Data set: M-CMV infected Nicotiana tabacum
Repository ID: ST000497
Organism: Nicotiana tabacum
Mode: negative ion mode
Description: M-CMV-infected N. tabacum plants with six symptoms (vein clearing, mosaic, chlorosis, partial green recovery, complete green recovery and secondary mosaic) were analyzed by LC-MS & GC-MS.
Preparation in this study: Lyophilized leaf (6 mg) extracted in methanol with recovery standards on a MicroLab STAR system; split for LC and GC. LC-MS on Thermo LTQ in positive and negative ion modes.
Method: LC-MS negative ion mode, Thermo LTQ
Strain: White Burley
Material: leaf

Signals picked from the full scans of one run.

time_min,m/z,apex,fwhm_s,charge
5.37,806.6,3.1e3,5,-
5.37,712.7,3.0e3,3,-
5.37,275.2,2.8e3,3,-
5.37,392.5,2.0e3,3,-
5.37,663.2,1.8e3,4,-
5.37,870.9,1.4e3,8,1
5.37,971.2,1.3e3,5,-
5.37,141.1,1.2e3,79,-
5.37,983.6,1.1e3,5,-
5.37,735.0,1.0e3,3,-
5.37,724.6,9.2e2,4,-
5.37,434.5,8.5e2,6,-
5.37,422.4,1.9e3,1,-
5.37,689.7,1.7e3,3,-
5.37,883.7,1.3e3,3,-
5.37,632.7,1.1e3,5,-
5.38,352.3,3.4e3,2,-
5.38,771.7,3.3e3,6,-
5.38,700.6,3.3e3,2,-
5.38,239.3,3.3e3,8,-
5.38,586.6,3.0e3,2,-
5.38,125.1,2.7e3,2,-
5.38,587.6,2.7e3,2,-
5.38,585.5,1.9e3,5,-
5.38,828.9,1.5e3,2,-
5.38,377.3,1.4e3,11,-
5.38,808.6,1.3e3,2,-
5.38,869.6,1.1e3,3,-
5.39,668.8,4.5e3,2,-
5.39,855.3,1.8e3,2,-
5.39,174.1,1.0e3,9,-
5.39,787.6,1.5e3,7,-
5.39,499.3,8.8e2,5,-
5.39,118.0,8.7e2,6,-
5.40,609.3,3.8e3,2,-
5.40,707.7,2.8e3,6,-
5.40,407.4,2.6e3,11,-
5.40,781.6,2.0e3,24,-
5.40,999.2,1.9e3,4,-
5.40,885.7,1.6e3,3,-
5.40,845.9,1.6e3,3,-
5.40,393.3,1.6e3,6,-
5.40,755.5,1.5e3,7,-
5.40,741.7,1.3e3,2,-
5.40,797.5,1.2e3,7,-
5.40,120.1,7.5e2,3,-
5.41,351.4,2.9e3,5,-
5.41,729.6,1.5e3,4,-
5.41,458.0,1.4e3,4,-
5.41,836.7,1.3e3,8,-
5.41,215.3,1.2e3,4,-
5.41,419.5,1.2e3,9,-
5.41,451.6,1.0e3,4,-
5.41,780.7,8.5e2,3,-
5.41,529.4,4.4e3,1,-
5.41,639.8,4.3e3,3,-
5.41,441.5,4.2e3,3,-
5.41,671.1,4.1e3,4,-
5.41,626.7,3.6e3,3,-
5.41,763.6,3.2e3,3,1
5.41,627.5,3.0e3,2,-
5.41,978.4,2.1e3,4,-
5.41,695.6,2.1e3,6,-
5.41,973.7,1.8e3,3,-
5.41,696.7,1.6e3,2,-
5.41,611.4,1.5e3,3,-
5.41,969.6,1.4e3,3,-
5.41,798.5,1.1e3,6,-
5.41,768.6,1.0e3,3,-
5.41,224.2,7.7e2,4,-
5.42,476.5,4.4e3,3,-
5.42,456.6,3.5e3,4,-
5.42,385.4,2.1e3,14,-
5.42,968.4,1.1e3,3,-
5.43,354.6,3.5e3,3,-
5.43,541.5,2.4e3,1,-
5.43,747.5,1.8e3,5,-
5.43,617.6,1.2e3,6,-
5.43,362.5,6.9e2,3,-
5.44,672.9,4.2e3,3,-
5.44,958.4,4.0e3,9,1
5.44,663.0,4.0e3,3,-
5.44,981.0,3.4e3,2,-
5.44,109.1,2.7e3,142,-
5.44,663.7,2.6e3,4,-
5.44,408.5,2.5e3,4,-
5.44,633.0,2.4e3,3,-
5.44,972.9,1.9e3,2,-
5.44,807.7,1.7e3,6,-
5.44,814.5,1.7e3,7,-
5.44,350.8,1.7e3,3,-
5.44,795.4,1.1e3,4,-
5.44,85.0,7.4e2,4,-
5.44,520.6,4.2e3,2,1
5.44,596.6,3.8e3,4,-
5.44,457.4,3.5e3,2,-
5.44,822.7,2.9e3,6,-
5.44,512.5,1.9e3,3,-
5.44,966.2,1.4e3,4,1
5.45,580.6,3.1e3,3,-
5.45,803.5,2.1e3,12,-
5.45,992.6,1.7e3,4,-
5.45,564.5,1.3e3,2,-
5.45,443.5,1.3e3,3,-
5.46,982.5,3.5e3,7,1
5.46,711.7,2.9e3,7,-
5.46,429.2,2.8e3,11,-
5.46,722.9,2.7e3,3,-
5.46,919.5,2.4e3,3,1
5.46,783.7,2.1e3,4,-
5.46,352.7,2.1e3,3,-
5.46,369.5,2.1e3,4,-
5.46,553.6,2.0e3,9,-
5.46,514.5,1.2e3,7,-
5.46,188.2,1.1e3,9,-
5.47,824.8,3.3e3,5,-
5.47,943.4,2.5e3,4,1
5.47,391.3,2.1e3,12,-
5.47,439.5,2.0e3,19,-
5.47,422.7,2.0e3,7,-
5.47,490.8,1.9e3,3,-
5.47,891.7,1.9e3,2,-
5.47,729.9,1.1e3,4,-
5.47,823.8,3.6e3,4,-
5.47,972.8,2.5e3,8,-
5.47,995.1,2.3e3,2,-
5.47,479.5,1.7e3,7,-
5.47,846.1,1.7e3,2,-
5.47,589.6,1.5e3,3,-
5.47,856.7,1.5e3,3,-
5.47,100.0,1.1e3,9,-
5.47,736.6,1.1e3,6,-
5.47,890.5,1.0e3,5,-
5.47,878.6,9.9e2,3,-
5.48,759.1,4.3e3,6,-
5.48,625.0,3.3e3,3,-
5.48,784.6,3.0e3,2,-
5.48,368.6,2.4e3,6,-
5.48,740.6,2.1e3,3,-
5.48,88.0,1.9e3,9,-
5.48,869.7,1.9e3,3,-
5.48,986.5,1.2e3,2,1
5.48,467.7,9.7e2,4,-
5.49,615.5,4.5e3,2,-
5.49,400.3,3.9e3,3,-
5.49,343.3,3.8e3,5,-
5.49,671.5,3.7e3,3,-
5.49,557.6,3.6e3,2,-
5.49,649.7,3.3e3,3,1
5.49,993.8,2.2e3,6,-
5.49,226.4,2.1e3,5,-
5.49,847.6,1.8e3,12,-
5.49,799.6,1.5e3,9,-
5.49,438.4,1.3e3,2,-
5.49,742.8,1.2e3,3,-
5.49,690.7,9.8e2,4,-
5.49,638.8,3.5e3,10,-
5.49,684.9,2.2e3,3,-
5.49,415.0,1.6e3,4,-
5.49,811.0,1.6e3,3,-
5.49,849.8,1.2e3,5,-
5.49,563.7,9.5e2,6,-
5.50,981.5,3.8e3,8,-
5.50,486.7,2.7e3,6,-
5.50,249.4,2.5e3,6,-
5.50,547.1,2.4e3,3,-
5.50,860.7,2.1e3,3,-
5.50,995.4,2.0e3,2,-
5.50,370.6,1.8e3,9,-
5.50,969.3,1.5e3,4,-
5.50,621.7,1.1e3,5,-
5.51,572.6,4.3e3,2,-
5.51,399.3,2.2e3,5,-
5.51,979.6,1.4e3,3,-
5.51,366.5,1.0e3,3,-
5.51,136.0,1.0e3,3,-
5.51,430.3,8.6e2,2,-
5.52,371.4,3.7e3,4,-
5.52,720.7,3.5e3,4,-
5.52,980.8,3.2e3,5,-
5.52,971.4,2.9e3,3,-
5.52,695.5,2.8e3,2,-
5.52,538.7,2.3e3,3,-
5.52,771.6,2.2e3,3,-
5.52,389.4,2.1e3,3,-
5.52,635.9,2.1e3,3,-
5.52,420.6,1.8e3,3,-
5.52,505.5,1.7e3,4,-
5.52,478.6,1.7e3,3,-
5.52,208.2,9.8e2,5,-
5.52,191.2,9.0e2,3,-
5.52,800.7,8.7e2,4,-
5.52,696.8,4.0e3,3,-
5.52,902.7,3.4e3,4,-
5.52,733.8,2.4e3,10,-
5.52,114.0,1.7e3,5,-
5.52,471.1,1.5e3,3,-
5.52,617.5,1.4e3,2,-
5.52,664.9,1.3e3,2,-
5.52,879.6,1.3e3,6,-
